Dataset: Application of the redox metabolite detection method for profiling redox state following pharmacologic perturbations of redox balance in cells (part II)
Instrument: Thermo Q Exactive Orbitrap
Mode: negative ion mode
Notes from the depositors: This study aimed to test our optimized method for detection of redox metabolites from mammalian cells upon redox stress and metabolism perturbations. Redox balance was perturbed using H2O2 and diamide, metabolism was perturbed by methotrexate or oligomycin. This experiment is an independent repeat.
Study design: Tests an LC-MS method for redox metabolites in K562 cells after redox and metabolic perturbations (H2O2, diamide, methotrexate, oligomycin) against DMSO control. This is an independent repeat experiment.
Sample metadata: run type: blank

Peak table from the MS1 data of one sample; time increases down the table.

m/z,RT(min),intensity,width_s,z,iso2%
187.001,12.88,2.0e4,44,-,-
174.954,12.88,1.7e4,11,-,-
166.015,12.88,1.7e4,11,-,-
164.940,12.88,1.6e4,11,-,-
327.181,12.88,1.6e4,24,-,-
293.196,12.88,1.3e4,7,-,-
300.894,12.92,2.8e4,20,-,-
194.906,12.92,2.1e4,22,-,-
368.869,12.92,1.7e4,13,-,-
333.881,12.92,1.6e4,12,-,-
93.018,12.92,1.6e4,9,-,-
388.834,12.92,1.5e4,8,-,-
196.936,12.92,1.5e4,9,-,-
340.897,12.92,1.3e4,9,-,-
235.905,12.96,2.9e4,7,-,-
105.056,12.96,1.7e4,31,-,-
123.009,12.96,1.6e4,9,-,-
100.973,12.96,1.6e4,15,-,-
134.986,12.96,1.6e4,9,-,-
163.077,12.96,1.5e4,22,-,-
245.039,12.96,1.5e4,11,-,-
262.145,12.96,1.4e4,11,-,-
371.967,12.96,1.4e4,26,-,-
370.874,12.96,1.3e4,26,-,-
127.040,12.99,2.4e4,81,-,-
330.871,12.99,2.4e4,19,-,-
136.962,12.99,1.7e4,33,-,-
236.174,12.99,1.7e4,13,-,-
167.024,12.99,1.5e4,18,-,-
150.960,12.99,1.5e4,9,-,-
252.944,12.99,1.5e4,7,-,-
127.004,12.99,1.4e4,9,-,-
126.020,12.99,1.3e4,15,-,-
282.906,13.03,2.8e4,18,-,-
312.915,13.03,2.2e4,27,-,-
74.025,13.03,1.7e4,20,-,-
208.935,13.03,1.7e4,15,-,-
239.923,13.03,1.7e4,9,-,-
305.922,13.03,1.6e4,24,-,-
168.961,13.07,2.7e4,24,-,-
129.039,13.07,2.3e4,18,-,-
316.882,13.07,2.0e4,5,-,-
198.955,13.07,1.9e4,9,-,-
248.922,13.07,1.9e4,9,-,-
428.826,13.07,1.9e4,37,-,-
336.869,13.07,1.8e4,5,-,-
222.930,13.07,1.8e4,9,-,-
240.144,13.07,1.6e4,28,-,-
306.885,13.07,1.6e4,19,-,-
142.051,13.07,1.4e4,11,-,-
269.212,13.07,1.4e4,7,-,-
131.071,13.07,1.3e4,15,-,-
232.900,13.10,2.0e4,18,-,-
121.041,13.10,1.9e4,9,-,-
297.886,13.10,1.7e4,26,-,-
313.165,13.10,1.6e4,7,-,-
417.976,13.10,1.6e4,18,-,-
313.903,13.10,1.5e4,10,-,-
174.041,13.10,1.5e4,9,-,-
251.165,13.10,1.4e4,10,-,-
138.942,13.14,2.6e4,94,-,-
162.894,13.14,2.2e4,13,-,-
83.014,13.14,1.8e4,9,-,-
306.918,13.14,1.7e4,9,-,-
192.103,13.14,1.7e4,18,-,-
168.013,13.14,1.6e4,18,-,-
278.881,13.14,1.5e4,4,-,-
112.986,13.14,1.5e4,31,-,-
458.857,13.14,1.5e4,11,-,-
294.912,13.14,1.4e4,7,-,-
125.097,13.14,1.3e4,9,-,-
173.978,13.18,2.4e4,90,-,-
264.899,13.18,2.3e4,9,-,-
268.925,13.18,2.1e4,10,-,-
305.995,13.18,1.9e4,12,-,-
200.958,13.18,1.8e4,13,-,-
223.077,13.18,1.6e4,11,-,-
93.001,13.18,1.6e4,22,-,-
242.914,13.18,1.5e4,25,-,-
201.113,13.18,1.5e4,11,-,-
362.911,13.18,1.3e4,18,-,-
338.896,13.21,3.0e4,53,-,-
280.898,13.21,1.8e4,14,-,-
249.171,13.21,1.6e4,15,-,-
105.056,13.21,1.6e4,11,-,-
221.182,13.21,1.6e4,28,-,-
255.901,13.21,1.5e4,13,-,-
207.103,13.25,1.8e4,20,-,-
166.015,13.25,1.6e4,22,-,-
262.145,13.25,1.3e4,7,-,-
216.935,13.29,2.9e4,39,-,-
322.862,13.29,1.8e4,7,-,-
225.150,13.29,1.7e4,20,-,-
163.077,13.29,1.7e4,20,-,-
386.838,13.29,1.6e4,20,-,-
227.129,13.29,1.6e4,6,-,-
159.103,13.29,1.5e4,22,-,-
172.917,13.29,1.5e4,9,-,-
411.959,13.29,1.3e4,4,-,-
250.920,13.29,1.3e4,11,-,-
